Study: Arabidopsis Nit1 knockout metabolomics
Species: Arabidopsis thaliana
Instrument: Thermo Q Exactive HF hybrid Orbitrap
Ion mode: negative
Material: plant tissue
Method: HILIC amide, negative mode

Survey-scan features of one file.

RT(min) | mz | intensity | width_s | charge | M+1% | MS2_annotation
3.99 | 253.093 | 4.6e6 | 8 | 1 | 10 |
3.99 | 61.987 | 4.0e7 | 2 | - | - |
4.03 | 61.987 | 4.3e7 | 3 | - | - |
4.04 | 181.071 | 4.5e6 | 6 | 1 | 7 |
4.06 | 128.034 | 1.4e7 | 13 | 1 | 0 |
4.07 | 61.987 | 4.2e7 | 5 | - | - |
4.13 | 387.130 | 8.7e6 | 8 | 1 | 18 |
4.16 | 61.987 | 2.9e7 | 3 | - | - |
4.22 | 226.996 | 7.4e7 | 9 | 1 | 7 |
4.22 | 254.015 | 6.5e7 | 16 | - | - |
4.22 | 61.987 | 3.7e7 | 4 | - | - |
4.22 | 112.987 | 1.1e7 | 4 | - | - |
4.22 | 103.002 | 1.0e7 | 4 | - | - |
4.22 | 236.005 | 8.7e6 | 16 | - | - |
4.22 | 122.975 | 4.9e6 | 6 | 1 | 2 | C2H3O4S-
4.27 | 112.987 | 1.2e7 | 2 | 1 | 4 |
4.27 | 237.025 | 4.7e6 | 12 | 1 | 9 |
4.28 | 61.987 | 3.5e7 | 3 | - | - |
4.28 | 99.008 | 2.6e7 | 11 | 1 | 5 | C4H3O3-
4.28 | 191.019 | 8.9e6 | 12 | - | - | C6H7O7-
4.28 | 71.013 | 6.2e6 | 10 | - | - |
4.28 | 85.028 | 5.8e6 | 9 | - | - |
4.29 | 129.018 | 2.6e7 | 11 | 1 | 6 | C5H5O4-
4.29 | 111.008 | 1.5e7 | 12 | 1 | 5 |
4.29 | 112.987 | 1.2e7 | 6 | 1 | 5 |
4.29 | 128.034 | 1.1e7 | 13 | - | - |
4.29 | 219.014 | 1.0e7 | 12 | 1 | 7 | C7H7O8-
4.30 | 173.008 | 8.4e7 | 10 | 1 | 7 |
4.30 | 142.998 | 5.1e7 | 10 | 1 | 5 | C5H3O5-
4.30 | 347.026 | 3.3e7 | 7 | 1 | 14 | C12H11O12-
4.30 | 365.036 | 1.2e7 | 7 | 1 | 13 | C12H13O13-
4.30 | 295.031 | 6.3e6 | 17 | - | - |
4.30 | 145.013 | 4.9e6 | 11 | 1 | 7 |
4.30 | 175.024 | 4.6e6 | 9 | - | - |
4.31 | 270.946 | 3.2e7 | 5 | 1 | 7 |
4.32 | 61.987 | 2.3e7 | 2 | - | - |
4.36 | 61.987 | 2.8e7 | 3 | - | - |
4.36 | 207.029 | 1.8e7 | 5 | 1 | 10 | C10H7O5-
4.36 | 103.002 | 1.7e7 | 15 | 1 | 4 |
4.36 | 387.130 | 8.0e6 | 6 | 1 | 19 |
4.36 | 61.987 | 2.6e7 | 2 | - | - |
4.39 | 61.987 | 2.9e7 | 2 | - | - |
4.46 | 61.987 | 2.3e7 | 7 | - | - |
4.46 | 134.046 | 5.3e6 | 6 | 1 | 5 | C5H4N5-
4.58 | 61.987 | 1.8e7 | 3 | - | - |
4.59 | 61.987 | 2.0e7 | 2 | - | - |
4.61 | 311.135 | 5.3e6 | 7 | 1 | 13 |
4.65 | 61.987 | 3.1e7 | 2 | - | - |
4.65 | 128.034 | 8.6e6 | 15 | - | - |
4.65 | 103.003 | 7.1e6 | 4 | - | - |
4.66 | 226.996 | 1.5e8 | 6 | 1 | 7 |
4.66 | 347.026 | 4.6e7 | 4 | 1 | 14 | C12H11O12-
4.66 | 99.008 | 3.8e7 | 7 | 1 | 4 | C4H3O3-
4.66 | 129.018 | 3.7e7 | 7 | - | - | C5H5O4-
4.66 | 365.036 | 1.6e7 | 4 | 1 | 13 | C12H13O13-
4.66 | 219.014 | 1.5e7 | 6 | 1 | 8 | C7H7O8-
4.66 | 191.019 | 1.4e7 | 6 | - | - |
4.66 | 174.012 | 9.0e6 | 5 | 1 | 16 |
4.66 | 145.013 | 6.5e6 | 6 | 1 | 7 |
4.66 | 175.024 | 6.3e6 | 5 | - | - |
4.67 | 142.998 | 6.4e7 | 6 | - | - | C5H3O5-
4.67 | 61.987 | 3.0e7 | 3 | - | - |
4.67 | 111.008 | 2.1e7 | 7 | 1 | 6 |
4.67 | 112.987 | 1.6e7 | 7 | 1 | 5 |
4.67 | 71.013 | 8.9e6 | 4 | - | - |
4.67 | 85.028 | 8.1e6 | 6 | 1 | 5 |
4.67 | 237.025 | 6.3e6 | 6 | 1 | 8 |
4.68 | 173.008 | 1.2e8 | 6 | - | - |
4.68 | 254.015 | 7.5e7 | 13 | 1 | 7 |
4.68 | 236.005 | 9.8e6 | 9 | 1 | 8 |
4.69 | 61.987 | 3.2e7 | 2 | - | - |
4.69 | 71.013 | 6.3e6 | 3 | - | - |
4.72 | 237.040 | 5.3e6 | 4 | 1 | 11 | C11H9O6-
4.77 | 476.109 | 3.3e7 | 5 | 1 | 20 | (Methylsulfanyl)octyl glucosinolate, C16H31NO9S3 [M-H]-
4.77 | 61.987 | 2.2e7 | 7 | - | - |
4.77 | 128.034 | 8.2e6 | 3 | - | - |
4.79 | 112.987 | 5.1e6 | 4 | - | - |
4.84 | 128.034 | 7.7e6 | 11 | - | - |
4.84 | 385.151 | 5.8e6 | 4 | 1 | 21 | C18H25O9-
4.89 | 237.040 | 4.6e7 | 5 | 1 | 12 |
4.89 | 121.028 | 2.5e7 | 5 | 1 | 7 |
4.93 | 61.987 | 1.5e7 | 4 | - | - |
4.96 | 189.003 | 1.3e7 | 4 | 1 | 7 | C6H5O7-
4.96 | 117.018 | 8.2e6 | 4 | 1 | 5 | C4H5O4-
4.96 | 89.023 | 5.6e6 | 3 | 1 | 3 |
4.96 | 379.016 | 5.3e6 | 3 | 1 | 15 |
4.97 | 61.987 | 1.6e7 | 5 | - | - |
4.97 | 161.968 | 1.5e7 | 5 | 1 | 4 |
4.97 | 353.996 | 1.2e7 | 5 | 1 | 11 |
4.97 | 462.094 | 8.5e6 | 4 | 1 | 18 | 7-methylthioheptyl glucosinolate, C15H29NO9S3 [M-H]-
5.00 | 128.034 | 6.7e6 | 7 | - | - |
5.01 | 476.109 | 2.4e7 | 2 | 1 | 18 | (Methylsulfanyl)octyl glucosinolate, C16H31NO9S3 [M-H]-
5.05 | 61.987 | 1.5e7 | 2 | - | - |
5.08 | 61.987 | 1.8e7 | 7 | - | - |
5.09 | 295.031 | 5.2e6 | 4 | 1 | 11 |
5.10 | 364.125 | 1.7e7 | 4 | 1 | 15 | C14H22NO10-
5.10 | 61.987 | 1.7e7 | 2 | - | - |
5.12 | 87.008 | 8.4e6 | 6 | 1 | 4 |
5.12 | 279.036 | 6.4e6 | 6 | 1 | 9 | C9H11O10-
5.15 | 462.094 | 1.4e7 | 3 | 1 | 18 | 7-methylthioheptyl glucosinolate, C15H29NO9S3 [M-H]-
